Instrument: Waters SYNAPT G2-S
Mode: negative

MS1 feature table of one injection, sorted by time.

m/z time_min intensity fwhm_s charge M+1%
369.138 9.69 5.7e2 6 - -
263.059 9.69 5.0e2 22 - -
366.237 9.69 3.2e2 9 - -
128.928 9.69 2.9e2 16 - -
405.175 9.70 9.9e2 8 - -
279.124 9.70 7.2e2 8 - -
457.319 9.70 6.7e2 5 - -
377.273 9.70 4.7e2 23 - -
184.098 9.70 3.0e2 17 - -
112.985 9.75 7.6e2 42 - -
299.260 9.75 5.8e2 5 - -
577.211 9.75 3.0e2 16 - -
435.206 9.77 5.0e2 14 - -
102.956 9.77 2.9e2 20 - -
545.281 9.77 2.9e2 11 - -
595.290 9.78 2.0e3 90 - -
495.316 9.78 5.2e2 9 - -
337.206 9.78 3.7e2 21 - -
496.318 9.78 3.0e2 13 - -
118.924 9.80 5.7e2 31 - -
267.232 9.80 4.4e2 7 - -
365.163 9.80 3.8e2 7 - -
613.395 9.80 3.2e2 9 - -
370.177 9.82 4.4e2 6 - -
283.111 9.82 3.5e2 11 - -
383.190 9.83 3.9e3 21 1 30
415.226 9.83 8.9e2 33 1 24
489.237 9.83 6.5e2 13 - -
431.193 9.85 1.6e3 10 1 27
194.906 9.85 7.8e2 63 - -
333.011 9.85 4.1e2 6 - -
437.220 9.89 6.7e2 11 - -
485.349 9.89 5.3e2 6 - -
861.587 9.89 4.1e2 21 - -
385.187 9.89 3.4e2 5 - -
244.976 9.89 3.2e2 21 - -
271.064 9.91 3.3e2 11 - -
437.225 9.93 4.4e2 7 - -
339.200 9.95 4.2e2 21 - -
353.164 9.97 4.3e3 4 1 19
